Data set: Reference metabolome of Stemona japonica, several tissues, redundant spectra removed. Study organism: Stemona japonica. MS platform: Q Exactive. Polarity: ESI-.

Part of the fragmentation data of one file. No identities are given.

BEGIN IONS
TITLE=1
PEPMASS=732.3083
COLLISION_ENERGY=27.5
61.9883 100
END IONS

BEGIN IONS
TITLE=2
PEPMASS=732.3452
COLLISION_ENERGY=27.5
61.9883 100
209.1182 3
211.1338 3
END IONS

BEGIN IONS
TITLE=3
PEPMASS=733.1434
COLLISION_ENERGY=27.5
59.0137 5
71.0137 3
78.9591 4
84.9385 2
87.0450 5
96.9600 64
98.9558 28
98.9640 5
99.0088 2
99.9258 55
100.9336 41
113.0244 2
115.9208 56
116.9286 100
117.9287 2
131.0350 9
136.0169 12
140.9644 4
142.9439 2
151.0401 13
156.9599 3
168.9599 3
169.9680 4
170.9382 2
170.9757 3
191.0559 3
213.9578 8
214.9651 10
229.0026 5
243.9689 2
285.0064 3
357.1334 5
585.1104 9
697.1186 13
715.1367 3
733.1447 66
END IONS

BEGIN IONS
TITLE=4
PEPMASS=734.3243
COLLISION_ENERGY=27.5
61.9883 100
209.1181 2
END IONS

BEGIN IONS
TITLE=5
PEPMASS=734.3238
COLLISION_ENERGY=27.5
61.9883 100
END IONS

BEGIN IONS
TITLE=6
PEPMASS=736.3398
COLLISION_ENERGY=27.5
61.9883 100
END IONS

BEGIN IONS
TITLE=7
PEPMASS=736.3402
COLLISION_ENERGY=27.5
61.9883 100
END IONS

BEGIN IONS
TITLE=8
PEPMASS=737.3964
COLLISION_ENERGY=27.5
59.0138 3
61.9883 11
83.0502 4
163.1130 3
165.1284 2
209.1182 100
210.1215 5
227.1288 15
253.0927 5
445.2072 4
END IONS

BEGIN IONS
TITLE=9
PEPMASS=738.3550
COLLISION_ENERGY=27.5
61.9883 100
END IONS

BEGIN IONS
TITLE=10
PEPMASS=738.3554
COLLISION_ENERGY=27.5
61.9883 100
END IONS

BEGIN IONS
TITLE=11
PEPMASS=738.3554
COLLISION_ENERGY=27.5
61.9883 100
END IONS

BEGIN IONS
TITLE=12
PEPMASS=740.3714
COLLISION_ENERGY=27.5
61.9883 100
END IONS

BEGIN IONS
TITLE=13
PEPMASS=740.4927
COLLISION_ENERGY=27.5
61.9883 100
740.4919 2
END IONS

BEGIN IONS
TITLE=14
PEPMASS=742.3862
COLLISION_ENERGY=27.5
61.9883 100
END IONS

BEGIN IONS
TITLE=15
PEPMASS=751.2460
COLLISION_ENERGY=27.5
59.0138 2
164.0842 11
255.1390 100
256.1423 5
399.1814 8
441.1915 2
459.2025 4
END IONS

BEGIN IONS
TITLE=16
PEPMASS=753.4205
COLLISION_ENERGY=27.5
112.8464 7
131.0204 8
187.2175 8
199.0979 13
207.1020 19
225.1136 8
235.0830 14
253.0908 8
255.2328 100
307.7555 7
491.3215 12
673.4142 35
699.4341 34
715.4251 17
753.4177 18
END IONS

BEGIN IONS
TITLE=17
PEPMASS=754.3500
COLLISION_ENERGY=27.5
61.9883 100
END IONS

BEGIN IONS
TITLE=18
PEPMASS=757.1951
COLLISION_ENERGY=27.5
89.0396 2
93.0345 5
111.0452 3
117.0347 9
134.0374 98
135.0406 3
149.0607 9
155.0351 4
173.0454 11
191.0561 5
193.0505 100
194.0537 4
200.0090 6
215.0326 4
367.1029 40
368.1057 2
389.0850 24
406.2233 9
757.1956 12
END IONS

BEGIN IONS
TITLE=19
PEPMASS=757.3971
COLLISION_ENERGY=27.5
59.0138 100
61.9884 5
102.9572 2
103.0150 73
END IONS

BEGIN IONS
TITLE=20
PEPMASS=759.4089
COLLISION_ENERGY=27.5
55.0264 3
62.0461 3
70.9607 3
71.0138 5
209.1183 100
210.1219 5
227.1291 24
238.2385 3
253.0922 10
277.2174 57
354.2016 4
367.3461 4
388.2911 4
445.2069 9
759.4106 24
END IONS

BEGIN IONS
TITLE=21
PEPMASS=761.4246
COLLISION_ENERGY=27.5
59.0137 8
61.9883 49
80.9495 7
116.9293 7
139.1655 6
171.1039 8
201.1129 16
209.1185 100
227.1286 26
235.0830 20
240.1923 7
253.0927 13
255.2334 79
279.2327 98
280.2366 8
515.3262 8
761.4226 34
END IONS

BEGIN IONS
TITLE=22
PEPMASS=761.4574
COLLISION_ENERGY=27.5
66.9592 2
82.9541 100
END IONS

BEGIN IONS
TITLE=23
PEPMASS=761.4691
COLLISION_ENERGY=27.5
59.0137 3
61.9882 5
71.0139 5
101.0244 4
165.1287 2
171.1030 3
209.1183 57
227.1288 12
235.0820 9
253.0926 8
255.2328 100
256.2360 3
281.2486 9
491.3226 3
698.4029 4
END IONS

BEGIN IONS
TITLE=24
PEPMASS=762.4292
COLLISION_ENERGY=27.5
61.9883 100
END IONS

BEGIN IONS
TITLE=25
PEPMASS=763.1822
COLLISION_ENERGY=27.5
78.9590 4
79.9573 3
96.9601 100
END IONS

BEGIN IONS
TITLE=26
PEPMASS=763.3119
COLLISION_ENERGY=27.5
108.0217 2
109.0293 3
121.0299 2
122.0372 3
136.0166 16
136.0524 2
148.0528 5
149.0250 7
149.0606 3
150.0324 8
151.0400 15
162.0324 7
163.0392 3
164.0483 3
177.0555 9
227.1074 9
237.0918 9
239.1077 11
251.1068 6
255.0658 3
269.0819 6
357.1349 6
359.1286 3
360.1368 18
361.1440 7
372.1358 3
375.1596 19
390.1460 8
405.1707 100
406.1730 6
END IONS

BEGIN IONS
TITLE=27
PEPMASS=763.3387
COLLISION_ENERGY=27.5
59.0138 2
60.9931 17
87.0088 2
88.9881 100
89.0244 11
209.1182 10
END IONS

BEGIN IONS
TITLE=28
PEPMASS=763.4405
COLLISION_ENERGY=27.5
61.9883 49
209.1184 63
227.1296 18
235.0821 18
278.2216 15
281.2480 100
309.7694 13
573.0300 13
641.1183 13
763.4481 27
END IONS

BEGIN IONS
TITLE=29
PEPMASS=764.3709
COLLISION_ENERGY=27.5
61.9883 100
END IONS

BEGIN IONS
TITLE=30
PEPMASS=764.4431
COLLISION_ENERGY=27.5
61.9883 100
END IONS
